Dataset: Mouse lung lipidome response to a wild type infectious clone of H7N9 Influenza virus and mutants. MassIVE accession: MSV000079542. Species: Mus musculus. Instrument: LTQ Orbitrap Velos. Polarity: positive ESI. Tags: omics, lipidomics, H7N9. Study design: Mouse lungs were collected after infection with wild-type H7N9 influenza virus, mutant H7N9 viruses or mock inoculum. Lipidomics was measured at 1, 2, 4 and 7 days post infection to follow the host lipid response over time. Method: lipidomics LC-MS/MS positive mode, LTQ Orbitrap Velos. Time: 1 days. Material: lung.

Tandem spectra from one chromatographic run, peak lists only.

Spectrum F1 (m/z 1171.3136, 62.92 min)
small peaks (<15%): [835.6837 / 836.7727 / 1111.1621 / 1124.8979 / 1153.0516 / 1154.0833]
mid-size peaks (15-50%): [1126.8469]
big peaks (>50%): [1125.8015]

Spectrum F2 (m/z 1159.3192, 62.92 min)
mid-size peaks (15-50%): [266.9167 / 282.2982 / 1142.1006]
big peaks (>50%): [355.0735 / 371.0346 / 372.0897 / 429.1496 / 445.1888 / 446.0214 / 1141.2080]

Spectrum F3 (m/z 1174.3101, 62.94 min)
mid-size peaks (15-50%): [870.1276 / 919.7295 / 1093.4592 / 1114.1614]
big peaks (>50%): [547.8001 / 727.6895 / 825.8875 / 835.8575 / 1156.6772 / 1157.6340]

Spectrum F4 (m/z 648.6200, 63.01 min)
small peaks (<15%): [593.3419 / 603.6237 / 631.5152]
mid-size peaks (15-50%): [648.6132]
big peaks (>50%): [630.6295]

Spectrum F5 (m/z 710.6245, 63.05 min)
small peaks (<15%): [438.5160 / 439.3886 / 549.5400 / 586.5173 / 647.5985 / 664.5320 / 692.6299 / 693.6404 / 710.6252]
big peaks (>50%): [665.4604]

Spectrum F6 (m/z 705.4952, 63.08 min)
small peaks (<15%): [184.0722 / 705.4963]
mid-size peaks (15-50%): [579.3569]
big peaks (>50%): [327.0766 / 453.2169]

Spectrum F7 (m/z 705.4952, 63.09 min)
small peaks (<15%): [453.2742]
big peaks (>50%): [579.4179]

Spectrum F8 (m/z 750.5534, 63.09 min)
small peaks (<15%): [185.0758]
mid-size peaks (15-50%): [184.0721 / 453.2162 / 579.3564 / 626.5800]
big peaks (>50%): [705.4962]

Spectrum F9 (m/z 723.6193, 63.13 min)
small peaks (<15%): [184.0928 / 663.5807]
mid-size peaks (15-50%): [439.4248 / 660.7500 / 664.6362 / 678.6193 / 706.4886]
big peaks (>50%): [599.6671 / 625.6566 / 705.5858]

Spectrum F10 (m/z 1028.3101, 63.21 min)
small peaks (<15%): [163.0600 / 223.0613 / 311.0960]
mid-size peaks (15-50%): [238.0777 / 239.0738]
big peaks (>50%): [237.0775]

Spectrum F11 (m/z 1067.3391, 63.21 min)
mid-size peaks (15-50%): [402.3074 / 758.8374 / 785.7921 / 938.8752 / 991.8986 / 1007.6178 / 1032.5920]
big peaks (>50%): [757.6656 / 1011.6215 / 1049.1256]

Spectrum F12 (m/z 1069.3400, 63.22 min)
mid-size peaks (15-50%): [444.2813 / 635.8346 / 761.8182 / 898.9175 / 1008.0547 / 1012.6975 / 1050.9880]
big peaks (>50%): [824.6405 / 1013.6387 / 1051.9589]

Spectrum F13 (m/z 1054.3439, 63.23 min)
small peaks (<15%): [403.2853 / 417.3913 / 669.8425 / 994.2074 / 995.9052 / 1036.2211 / 1037.1312]
mid-size peaks (15-50%): [402.3636 / 976.4944]
big peaks (>50%): [977.4171]

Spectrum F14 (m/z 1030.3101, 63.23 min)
small peaks (<15%): [163.0594 / 223.0606 / 240.0765 / 311.0952 / 313.0931]
mid-size peaks (15-50%): [238.0783 / 239.0745]
big peaks (>50%): [237.0777]

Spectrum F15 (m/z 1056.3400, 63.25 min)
mid-size peaks (15-50%): [445.0445 / 649.6287 / 651.5950 / 739.6132 / 784.7487 / 850.6353 / 888.8242 / 967.9309 / 1038.2346]
big peaks (>50%): [979.4292]

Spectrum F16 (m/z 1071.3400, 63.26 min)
mid-size peaks (15-50%): [268.0490 / 356.0654 / 446.2453 / 804.6976 / 984.1359 / 1011.8959 / 1027.8823 / 1054.4125]
big peaks (>50%): [371.0613 / 1053.2242]

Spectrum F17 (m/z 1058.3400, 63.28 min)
mid-size peaks (15-50%): [749.5765 / 777.4824 / 952.9386 / 980.5834 / 995.0148 / 1040.9504]
big peaks (>50%): [651.6315 / 652.7609 / 981.4088 / 1039.9867]

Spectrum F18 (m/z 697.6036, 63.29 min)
small peaks (<15%): [551.6447 / 577.6626 / 600.4515 / 637.5958 / 639.6494]
mid-size peaks (15-50%): [312.3235 / 679.6935 / 680.5999]
big peaks (>50%): [573.6407 / 599.5380]

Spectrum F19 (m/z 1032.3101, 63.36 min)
small peaks (<15%): [982.5468]
big peaks (>50%): [983.3000]

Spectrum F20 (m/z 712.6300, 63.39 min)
small peaks (<15%): [566.6179]
mid-size peaks (15-50%): [411.4611 / 412.4527 / 579.6031 / 597.6272 / 667.5989 / 694.7048 / 695.6948]
big peaks (>50%): [425.4024 / 426.4030]

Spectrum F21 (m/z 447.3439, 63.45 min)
small peaks (<15%): [149.0123]
mid-size peaks (15-50%): [85.1177 / 99.0934 / 307.1923]
big peaks (>50%): [141.0899 / 289.1059]

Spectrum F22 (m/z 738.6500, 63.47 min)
mid-size peaks (15-50%): [649.6082 / 693.6757]
big peaks (>50%): [361.3337 / 378.3733 / 597.6005 / 614.7006 / 650.5928 / 695.5359 / 720.7100 / 721.6555]

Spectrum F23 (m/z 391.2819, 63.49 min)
small peaks (<15%): [261.1335 / 373.3110]
mid-size peaks (15-50%): [113.0488 / 166.9818]
big peaks (>50%): [148.9726 / 279.0889]

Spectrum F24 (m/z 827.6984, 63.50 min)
small peaks (<15%): [497.5248 / 729.6663 / 768.6001]
mid-size peaks (15-50%): [573.4966 / 599.5337 / 686.6559 / 767.6221]
big peaks (>50%): [183.9775 / 571.4919 / 809.7601]

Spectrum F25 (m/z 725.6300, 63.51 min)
mid-size peaks (15-50%): [361.3254 / 601.5546 / 624.4972 / 682.6038]
big peaks (>50%): [364.2921 / 365.2690 / 627.6635 / 666.5510 / 680.4830 / 707.6519]

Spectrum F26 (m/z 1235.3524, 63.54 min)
mid-size peaks (15-50%): [356.1720 / 429.9143 / 726.3358 / 1184.3165 / 1200.6021 / 1203.4481 / 1206.2794 / 1217.2676 / 1218.1956]
big peaks (>50%): [1186.2679]

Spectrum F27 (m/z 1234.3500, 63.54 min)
small peaks (<15%): [281.1301]
mid-size peaks (15-50%): [355.2030 / 503.4200 / 837.5891 / 878.1814 / 1063.2618 / 1184.1793 / 1198.2783 / 1216.1013]
big peaks (>50%): [1185.2565]

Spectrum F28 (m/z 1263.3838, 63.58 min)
mid-size peaks (15-50%): [281.0536 / 341.9449 / 1186.4502]
big peaks (>50%): [355.1083 / 356.1909 / 429.1521 / 430.1512 / 431.2163 / 503.2000 / 1201.3368]

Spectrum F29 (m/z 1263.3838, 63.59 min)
mid-size peaks (15-50%): [341.0477 / 342.1045 / 503.1546 / 1185.6158]
big peaks (>50%): [355.1135 / 356.0706 / 429.1389 / 430.1880 / 504.2080 / 1186.5704]

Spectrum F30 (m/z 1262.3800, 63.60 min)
mid-size peaks (15-50%): [281.3233 / 325.0356 / 341.0262 / 371.1072 / 1184.8856 / 1199.1432 / 1244.2577]
big peaks (>50%): [355.0765 / 429.1628 / 503.1993]

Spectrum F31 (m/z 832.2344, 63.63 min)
mid-size peaks (15-50%): [149.0442 / 221.0834 / 225.0419 / 239.0938 / 281.0500 / 285.0085 / 299.0606 / 359.0272 / 415.0349]
big peaks (>50%): [355.0685]

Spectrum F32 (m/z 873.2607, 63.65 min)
mid-size peaks (15-50%): [184.0551 / 687.8311 / 731.5969 / 812.6298 / 829.6648 / 854.9080 / 855.7500]
big peaks (>50%): [599.6466 / 813.6318 / 814.7902]

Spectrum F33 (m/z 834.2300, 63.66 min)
mid-size peaks (15-50%): [225.0415 / 239.0932 / 281.0494 / 285.0078]
big peaks (>50%): [149.0439 / 221.0829 / 299.0599 / 355.0675 / 356.0683 / 357.0654]

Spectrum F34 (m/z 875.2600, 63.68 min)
small peaks (<15%): [601.7043 / 617.3977 / 751.7280 / 787.6626 / 829.8059 / 856.9897]
mid-size peaks (15-50%): [832.6567]
big peaks (>50%): [733.6671 / 734.7676 / 831.6421]

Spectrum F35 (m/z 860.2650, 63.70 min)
mid-size peaks (15-50%): [355.1468 / 674.5742 / 772.7028 / 773.7664 / 841.8484 / 842.7667]
big peaks (>50%): [675.7397 / 801.6716 / 803.4988 / 804.4803]

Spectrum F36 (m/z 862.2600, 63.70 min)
small peaks (<15%): [548.5601]
mid-size peaks (15-50%): [589.6221 / 590.6270 / 677.6791 / 774.9875 / 775.7555 / 843.8405 / 844.8661]
big peaks (>50%): [802.6617 / 803.7102]

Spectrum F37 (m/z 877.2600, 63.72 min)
small peaks (<15%): [184.0457 / 577.5090 / 602.5638 / 603.6904 / 816.7849 / 818.6868 / 859.9285]
mid-size peaks (15-50%): [833.7158]
big peaks (>50%): [735.7631 / 736.7159]

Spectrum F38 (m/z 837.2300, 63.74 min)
small peaks (<15%): [282.0461 / 283.0445 / 431.1152]
mid-size peaks (15-50%): [355.1129 / 356.1141 / 358.0772 / 359.0738]
big peaks (>50%): [357.1005 / 777.6897 / 778.6777]

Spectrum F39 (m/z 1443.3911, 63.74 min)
mid-size peaks (15-50%): [513.5511 / 831.5522 / 851.5665 / 871.7312 / 972.1976 / 1384.6486 / 1426.4507]
big peaks (>50%): [843.5203 / 869.4841 / 879.7173]

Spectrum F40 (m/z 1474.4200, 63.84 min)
small peaks (<15%): [847.6741 / 855.7074 / 874.4280]
mid-size peaks (15-50%): [599.6418 / 601.6057 / 857.6599]
big peaks (>50%): [873.5021 / 875.5217]

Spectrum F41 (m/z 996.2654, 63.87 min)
small peaks (<15%): [311.0610 / 341.0017 / 371.1216 / 429.1697 / 445.1392 / 533.2223 / 607.1271 / 681.1995]
mid-size peaks (15-50%): [355.1233]
big peaks (>50%): [237.0433]

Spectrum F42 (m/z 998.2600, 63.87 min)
small peaks (<15%): [223.0629]
mid-size peaks (15-50%): [238.0782 / 239.0746]
big peaks (>50%): [237.0776]

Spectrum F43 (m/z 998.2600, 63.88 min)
small peaks (<15%): [207.0519 / 311.0087 / 355.1105 / 371.1061 / 609.2948 / 683.1547 / 980.0171]
mid-size peaks (15-50%): [238.0062 / 238.9923]
big peaks (>50%): [237.0526]

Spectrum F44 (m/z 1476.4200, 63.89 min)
mid-size peaks (15-50%): [599.5424 / 600.5754 / 601.5134 / 602.5934 / 603.4987 / 877.6476]
big peaks (>50%): [873.5044 / 874.6514 / 875.5480 / 876.5356]

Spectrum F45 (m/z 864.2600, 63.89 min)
small peaks (<15%): [575.6744 / 576.6439 / 577.6575 / 590.5303 / 681.7780 / 801.7861 / 818.8173 / 846.9182]
mid-size peaks (15-50%): [804.6573]
big peaks (>50%): [805.6060]

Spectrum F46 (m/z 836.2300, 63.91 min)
mid-size peaks (15-50%): [146.9808 / 149.0439 / 221.0827 / 301.0569 / 355.0676 / 356.0687 / 357.0655 / 653.6003 / 776.5862]
big peaks (>50%): [652.5957]

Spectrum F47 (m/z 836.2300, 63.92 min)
small peaks (<15%): [281.0074 / 283.0094 / 359.0365 / 651.5977]
mid-size peaks (15-50%): [355.0486 / 356.0677 / 357.0533 / 358.0235]
big peaks (>50%): [776.6613 / 777.6649]

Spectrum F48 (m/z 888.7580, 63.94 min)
mid-size peaks (15-50%): [573.5665 / 587.5003 / 591.5092 / 601.5645 / 615.5342 / 853.6808 / 871.7611]
big peaks (>50%): [589.5286 / 829.5967 / 843.7719]

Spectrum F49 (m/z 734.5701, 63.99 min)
small peaks (<15%): [409.3239 / 461.3938 / 699.6078]
mid-size peaks (15-50%): [407.3266 / 435.3706 / 437.3645]
big peaks (>50%): [184.0124 / 601.5582 / 629.5907 / 717.6482]

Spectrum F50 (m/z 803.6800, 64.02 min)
small peaks (<15%): [186.0142 / 748.3821 / 759.6395 / 760.6646 / 784.7860]
mid-size peaks (15-50%): [185.0224 / 662.6788 / 747.3152 / 785.7607]
big peaks (>50%): [184.0121]

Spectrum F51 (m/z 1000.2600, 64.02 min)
small peaks (<15%): [191.8631 / 241.0721 / 331.8393 / 389.2507 / 407.8928 / 748.4476 / 869.4929]
mid-size peaks (15-50%): [238.0780 / 239.0741]
big peaks (>50%): [237.0775]

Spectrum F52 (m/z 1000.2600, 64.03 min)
mid-size peaks (15-50%): [313.1376 / 389.2925 / 417.3823 / 939.8954 / 981.9060 / 982.7998]
big peaks (>50%): [237.0381 / 238.0110 / 239.0684 / 838.8398]

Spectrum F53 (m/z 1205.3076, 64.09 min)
mid-size peaks (15-50%): [355.1243 / 356.0894 / 415.0463 / 428.9896 / 445.1005 / 446.1840 / 505.0237]
big peaks (>50%): [371.1830 / 1188.0319 / 1188.9158]

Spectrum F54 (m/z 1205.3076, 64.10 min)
mid-size peaks (15-50%): [266.9660 / 1187.0194 / 1187.6481]
big peaks (>50%): [341.0248 / 355.0181 / 356.0375 / 371.0884 / 429.1603 / 430.2066 / 445.0369]

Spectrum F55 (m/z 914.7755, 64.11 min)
mid-size peaks (15-50%): [587.5474 / 589.5588 / 601.6084 / 617.5706 / 879.7845 / 896.8950 / 897.8121]
big peaks (>50%): [615.5852 / 855.5874 / 869.8224]

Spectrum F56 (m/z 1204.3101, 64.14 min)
mid-size peaks (15-50%): [267.1021 / 350.1723 / 355.1546 / 503.1866 / 902.3619 / 1186.0197]
big peaks (>50%): [341.2238 / 371.0928 / 429.1374 / 445.1567]

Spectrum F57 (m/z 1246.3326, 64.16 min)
mid-size peaks (15-50%): [559.4664 / 705.4655 / 759.6023 / 825.8914 / 954.9792 / 1026.7220 / 1185.7518 / 1196.8145 / 1201.7046]
big peaks (>50%): [1228.5560]

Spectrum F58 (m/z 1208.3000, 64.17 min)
mid-size peaks (15-50%): [355.0796 / 373.1680 / 431.1657 / 446.0433 / 447.1097 / 504.2347 / 925.7976]
big peaks (>50%): [371.1591 / 1147.9860 / 1190.2762]

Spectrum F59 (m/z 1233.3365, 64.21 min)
big peaks (>50%): [446.3734 / 520.4456 / 817.7944 / 896.9056 / 1109.3109 / 1168.9987 / 1174.3019 / 1177.4779 / 1215.3124 / 1216.1230]

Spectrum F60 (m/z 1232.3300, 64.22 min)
mid-size peaks (15-50%): [543.5510 / 599.8651 / 652.4380 / 918.0507 / 969.1735 / 1077.1211 / 1102.0298 / 1188.2114]
big peaks (>50%): [1172.0911 / 1214.2545]

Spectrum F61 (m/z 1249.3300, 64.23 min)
mid-size peaks (15-50%): [934.7209 / 969.0118 / 991.5231 / 1004.9205 / 1118.2472 / 1204.5845]
big peaks (>50%): [813.6552 / 927.0660 / 1231.0707 / 1232.2786]

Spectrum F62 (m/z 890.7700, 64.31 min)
small peaks (<15%): [571.6085 / 573.6219 / 577.5905 / 589.5407 / 591.5617]
mid-size peaks (15-50%): [575.5929 / 831.6498 / 845.8107 / 872.8860]
big peaks (>50%): [827.7887]

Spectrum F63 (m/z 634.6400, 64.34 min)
small peaks (<15%): [252.2671 / 253.2703 / 268.2985 / 284.2839 / 616.6307]
mid-size peaks (15-50%): [266.2737 / 282.2776 / 283.2808]
big peaks (>50%): [264.2671 / 265.2704]

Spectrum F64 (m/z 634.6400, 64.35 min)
small peaks (<15%): [266.2426 / 282.2360 / 283.2566 / 369.4035 / 603.7204 / 604.7144]
big peaks (>50%): [264.2728 / 265.2283 / 615.6916 / 616.6279]

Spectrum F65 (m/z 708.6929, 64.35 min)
small peaks (<15%): [663.4489]
mid-size peaks (15-50%): [184.0721]
big peaks (>50%): [495.2628 / 551.3247 / 607.3875]

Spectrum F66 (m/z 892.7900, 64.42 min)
small peaks (<15%): [317.2070 / 635.4603]
big peaks (>50%): [184.0722]

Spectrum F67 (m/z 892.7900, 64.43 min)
small peaks (<15%): [184.0081 / 577.5688 / 601.5560 / 811.7905 / 874.8441]
mid-size peaks (15-50%): [547.5334 / 549.5492]
big peaks (>50%): [573.5398 / 575.5580 / 829.7578]

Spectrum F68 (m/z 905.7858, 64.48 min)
mid-size peaks (15-50%): [578.6554 / 606.5554 / 623.5824 / 632.5707 / 842.8180 / 860.6378 / 887.8518]
big peaks (>50%): [823.7412 / 870.8038 / 888.8094]

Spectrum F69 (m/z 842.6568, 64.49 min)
small peaks (<15%): [585.5109 / 586.4999 / 701.6544 / 757.6312 / 783.6146 / 823.9177 / 824.8455]
mid-size peaks (15-50%): [657.6633]
big peaks (>50%): [184.0230]

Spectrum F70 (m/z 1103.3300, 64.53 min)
small peaks (<15%): [163.0596 / 223.0618 / 311.0960]
mid-size peaks (15-50%): [238.0784 / 239.0743]
big peaks (>50%): [237.0779]

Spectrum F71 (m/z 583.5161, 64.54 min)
small peaks (<15%): [213.0851 / 538.5721 / 541.6934 / 547.6559]
mid-size peaks (15-50%): [327.2599 / 523.4022 / 565.4702 / 566.5065]
big peaks (>50%): [267.1574 / 285.1182]

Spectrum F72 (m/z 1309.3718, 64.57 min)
small peaks (<15%): [327.0003 / 430.8540 / 446.2018 / 505.4056 / 869.9370 / 1267.9392 / 1275.5774]
mid-size peaks (15-50%): [429.0637 / 1274.9662]
big peaks (>50%): [1261.3737]

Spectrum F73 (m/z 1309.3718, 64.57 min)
small peaks (<15%): [280.9445 / 890.4299 / 1248.9985]
mid-size peaks (15-50%): [355.0941 / 356.1288 / 503.1501 / 627.5704 / 1259.4862 / 1309.3627]
big peaks (>50%): [1260.3369]

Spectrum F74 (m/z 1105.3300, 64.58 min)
small peaks (<15%): [163.0592 / 223.0614 / 240.0750 / 311.0947]
mid-size peaks (15-50%): [238.0780]
big peaks (>50%): [237.0776 / 239.0742]

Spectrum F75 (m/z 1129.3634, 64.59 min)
small peaks (<15%): [355.3892 / 968.5599 / 1014.0912 / 1081.4467]
mid-size peaks (15-50%): [1029.1039 / 1069.8978 / 1070.9379 / 1084.4183 / 1112.9889]
big peaks (>50%): [1053.4139]

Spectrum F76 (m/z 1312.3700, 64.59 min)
small peaks (<15%): [504.3872 / 725.4545 / 767.7922 / 924.9585 / 1278.6450]
mid-size peaks (15-50%): [1168.2454 / 1262.5087 / 1294.7355]
big peaks (>50%): [1263.3645 / 1277.3683]

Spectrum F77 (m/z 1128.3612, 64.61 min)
small peaks (<15%): [501.5271 / 674.2845 / 732.5679 / 999.9735 / 1065.8984 / 1069.6167]
mid-size peaks (15-50%): [787.0884 / 1084.0717 / 1111.0692]
big peaks (>50%): [1052.3362]

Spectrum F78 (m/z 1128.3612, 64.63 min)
small peaks (<15%): [728.1068 / 823.9669 / 829.3795 / 903.0420 / 1001.4934 / 1083.6085 / 1110.9880]
mid-size peaks (15-50%): [1068.0702 / 1110.2188]
big peaks (>50%): [1051.2906]

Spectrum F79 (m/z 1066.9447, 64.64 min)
small peaks (<15%): [837.7576 / 859.4386]
mid-size peaks (15-50%): [979.0269 / 981.5851 / 992.8787 / 1007.6034 / 1031.0592]
big peaks (>50%): [1049.1495 / 1050.2490 / 1066.9386]

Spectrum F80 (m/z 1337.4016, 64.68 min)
mid-size peaks (15-50%): [341.1025 / 371.3284 / 503.1865]
big peaks (>50%): [281.0971 / 355.1647 / 356.1782 / 429.1672 / 430.1721 / 1260.3687 / 1274.4517]

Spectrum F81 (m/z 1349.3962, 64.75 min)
mid-size peaks (15-50%): [1181.2739]
big peaks (>50%): [430.2835 / 1027.8419 / 1178.0541 / 1215.0867 / 1289.8142 / 1304.4885 / 1306.3208 / 1331.1001 / 1332.3990]

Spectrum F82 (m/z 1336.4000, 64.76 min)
small peaks (<15%): [644.7715]
mid-size peaks (15-50%): [281.0447 / 341.0428 / 445.1457 / 503.1573 / 577.3837 / 1259.4030 / 1273.4658]
big peaks (>50%): [355.0148 / 429.0789]

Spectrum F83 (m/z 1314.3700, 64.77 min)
big peaks (>50%): [629.2944 / 729.8769 / 984.8215 / 1066.0907 / 1196.2229 / 1264.5857]

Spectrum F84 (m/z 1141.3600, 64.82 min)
mid-size peaks (15-50%): [559.5272 / 835.8365 / 940.2134 / 1053.0592 / 1081.2510 / 1084.2124 / 1098.2045 / 1111.7859 / 1123.1683]
big peaks (>50%): [1124.0936]

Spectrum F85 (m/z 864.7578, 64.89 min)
small peaks (<15%): [95.0852 / 207.9976 / 563.4629 / 591.4890 / 805.6516]
mid-size peaks (15-50%): [659.5901 / 681.6526]
big peaks (>50%): [146.9809 / 184.0721 / 681.5645]

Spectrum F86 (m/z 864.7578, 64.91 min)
mid-size peaks (15-50%): [549.5417 / 563.5839 / 565.5500 / 577.5649 / 590.5547 / 591.5934 / 592.5583 / 593.5668 / 847.7587]
big peaks (>50%): [805.6698]

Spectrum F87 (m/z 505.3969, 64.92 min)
small peaks (<15%): [431.4172 / 445.3757 / 486.7251]
mid-size peaks (15-50%): [281.1056 / 282.0982 / 417.0866 / 460.3883 / 488.4023]
big peaks (>50%): [283.0636 / 487.5361]

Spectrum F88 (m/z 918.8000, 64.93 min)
small peaks (<15%): [95.0852 / 100.1115 / 124.9991 / 318.2099 / 635.4628 / 637.4739]
mid-size peaks (15-50%): [317.2066 / 636.4640 / 638.4808]
big peaks (>50%): [184.0722]

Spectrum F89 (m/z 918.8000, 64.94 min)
small peaks (<15%): [601.5591 / 603.6450 / 636.5336 / 837.8070 / 873.8208]
mid-size peaks (15-50%): [573.5135 / 575.5571 / 599.6350 / 900.8560]
big peaks (>50%): [855.8180]

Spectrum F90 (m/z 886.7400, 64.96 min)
mid-size peaks (15-50%): [573.6392 / 575.6402 / 587.5154 / 589.6157 / 613.5667 / 615.5706 / 630.5670]
big peaks (>50%): [851.8146 / 868.7700 / 869.8719]

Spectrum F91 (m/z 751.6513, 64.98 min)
small peaks (<15%): [364.2288 / 365.3034 / 390.3491 / 391.2952 / 552.4838 / 611.5841]
mid-size peaks (15-50%): [649.6121 / 706.5558 / 733.6621]
big peaks (>50%): [627.6213]

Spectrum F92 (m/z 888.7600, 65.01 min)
small peaks (<15%): [829.6969]
mid-size peaks (15-50%): [573.5779 / 601.5967 / 615.5763 / 843.7417]
big peaks (>50%): [575.5903 / 589.5399 / 591.5687 / 617.5859 / 871.8018]

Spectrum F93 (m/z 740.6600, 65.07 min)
mid-size peaks (15-50%): [439.5306 / 459.4144 / 597.5225 / 607.7024 / 695.4895 / 723.6777]
big peaks (>50%): [599.5684 / 625.5355 / 681.6477 / 722.6788]

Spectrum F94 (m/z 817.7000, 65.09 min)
small peaks (<15%): [186.0362 / 676.7502 / 798.8387]
mid-size peaks (15-50%): [184.9433 / 799.7235]
big peaks (>50%): [183.9713]

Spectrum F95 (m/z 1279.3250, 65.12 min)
big peaks (>50%): [281.1039 / 325.0165 / 341.1288 / 355.2100 / 371.2707 / 373.0037 / 429.1150 / 445.1026 / 505.4550 / 1262.1768]

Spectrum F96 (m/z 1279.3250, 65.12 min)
mid-size peaks (15-50%): [281.0854 / 371.1799 / 372.2570 / 430.1672 / 446.0717 / 712.6992 / 1260.9694]
big peaks (>50%): [341.0764 / 355.1366 / 429.2366]

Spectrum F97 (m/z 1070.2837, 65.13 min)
small peaks (<15%): [281.0580 / 312.1636 / 341.0367 / 355.0774 / 356.0803 / 371.1002 / 429.1243]
mid-size peaks (15-50%): [238.0567 / 311.0947]
big peaks (>50%): [237.0672]

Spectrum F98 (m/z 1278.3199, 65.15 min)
mid-size peaks (15-50%): [281.0356 / 325.1212 / 341.0452 / 371.0997 / 503.1468 / 519.1753 / 1260.4608]
big peaks (>50%): [355.1073 / 429.1653 / 445.2771]

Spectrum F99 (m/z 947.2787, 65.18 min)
small peaks (<15%): [537.3551 / 601.6070 / 815.7708 / 865.8226 / 869.7927 / 901.8705]
mid-size peaks (15-50%): [665.5831 / 691.5668 / 928.8812]
big peaks (>50%): [883.9042]

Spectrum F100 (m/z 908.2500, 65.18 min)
big peaks (>50%): [149.0441 / 221.0830 / 225.0417 / 299.0602 / 341.0161 / 355.0679 / 356.0684 / 357.0658 / 359.0265 / 361.0242]

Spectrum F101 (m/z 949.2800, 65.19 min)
mid-size peaks (15-50%): [633.7261 / 867.8951 / 913.6971]
big peaks (>50%): [837.7560 / 838.8628 / 864.7769 / 889.7803 / 930.9674 / 931.9360 / 932.9054]

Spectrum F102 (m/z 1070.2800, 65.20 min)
small peaks (<15%): [281.0652 / 371.1130 / 459.1800 / 503.1469 / 607.2479 / 681.2693]
mid-size peaks (15-50%): [311.0991 / 355.0832 / 429.1927]
big peaks (>50%): [237.0546]

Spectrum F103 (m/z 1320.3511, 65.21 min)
mid-size peaks (15-50%): [694.6150 / 811.9071 / 1262.0146]
big peaks (>50%): [613.6251 / 668.6185 / 872.7491 / 1015.0375 / 1201.3546 / 1236.5443 / 1278.6270]

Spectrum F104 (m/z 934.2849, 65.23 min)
mid-size peaks (15-50%): [429.1494 / 632.5031 / 633.4683 / 635.7085 / 872.4559 / 889.0201 / 899.1282 / 916.7916]
big peaks (>50%): [870.9186 / 915.9722]

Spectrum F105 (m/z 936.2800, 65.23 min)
mid-size peaks (15-50%): [291.0333 / 431.2736 / 603.6346 / 653.5668 / 654.6348 / 872.8849 / 875.5720 / 900.8062 / 917.7781]
big peaks (>50%): [918.8534]

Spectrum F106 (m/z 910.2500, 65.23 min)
big peaks (>50%): [149.0440 / 221.0830 / 225.0416 / 343.0142 / 355.0680 / 356.0686 / 357.0658 / 359.0282 / 360.0264 / 361.0242]

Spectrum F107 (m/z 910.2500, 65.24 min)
mid-size peaks (15-50%): [343.0334 / 355.0978 / 356.0891 / 357.1004 / 358.1035 / 429.1110 / 430.1440 / 432.1090 / 433.1015]
big peaks (>50%): [431.1422]

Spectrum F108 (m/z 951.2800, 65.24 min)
small peaks (<15%): [580.6934 / 665.7032 / 784.4951]
mid-size peaks (15-50%): [564.2095 / 667.6222 / 805.9980 / 809.5420 / 916.1564]
big peaks (>50%): [932.9127 / 934.0110]

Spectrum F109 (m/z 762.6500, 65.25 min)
small peaks (<15%): [100.1117 / 263.2357]
mid-size peaks (15-50%): [463.3761 / 465.3913 / 491.4069 / 573.4845 / 601.5156]
big peaks (>50%): [184.0722]

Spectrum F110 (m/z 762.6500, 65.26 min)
small peaks (<15%): [663.4967 / 727.7084]
mid-size peaks (15-50%): [184.0731 / 575.5897]
big peaks (>50%): [463.4504 / 465.4423 / 491.4796 / 573.5632 / 601.5842 / 745.6942]

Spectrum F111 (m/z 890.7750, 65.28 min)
mid-size peaks (15-50%): [577.6498 / 593.6183 / 603.6254 / 831.6091 / 855.8204]
big peaks (>50%): [575.5674 / 589.5522 / 591.5488 / 617.5938 / 873.7454]

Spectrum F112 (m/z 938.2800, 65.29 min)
mid-size peaks (15-50%): [640.5333 / 654.5586 / 681.6674 / 842.5902 / 878.7368 / 879.7262 / 882.0022]
big peaks (>50%): [306.0464 / 919.7764 / 920.7280]

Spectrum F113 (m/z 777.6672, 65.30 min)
small peaks (<15%): [146.9808 / 185.0758 / 385.2704 / 386.2733 / 654.6193]
big peaks (>50%): [184.0720 / 653.5995]

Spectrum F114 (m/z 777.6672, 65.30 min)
small peaks (<15%): [184.0437 / 386.2943 / 392.3184 / 393.3456 / 652.7424 / 759.7708]
mid-size peaks (15-50%): [653.6337]
big peaks (>50%): [654.6378]

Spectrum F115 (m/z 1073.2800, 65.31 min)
small peaks (<15%): [223.0619 / 654.5981]
mid-size peaks (15-50%): [238.0784 / 239.0739]
big peaks (>50%): [237.0775]

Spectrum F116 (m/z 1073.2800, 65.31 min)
small peaks (<15%): [312.1834 / 355.1762 / 385.2775 / 445.2196 / 447.0957 / 1055.0920]
mid-size peaks (15-50%): [239.0536 / 311.1227]
big peaks (>50%): [237.0895 / 238.0766]

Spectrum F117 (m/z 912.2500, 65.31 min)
big peaks (>50%): [149.0441 / 221.0831 / 223.0795 / 343.0137 / 357.0656 / 358.0665 / 359.0598 / 361.0241 / 362.0240 / 363.0215]

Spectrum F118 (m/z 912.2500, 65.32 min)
mid-size peaks (15-50%): [343.0200 / 356.0808 / 358.0764 / 359.0732 / 430.1178 / 434.0829]
big peaks (>50%): [357.0752 / 431.1143 / 432.0988 / 433.0887]
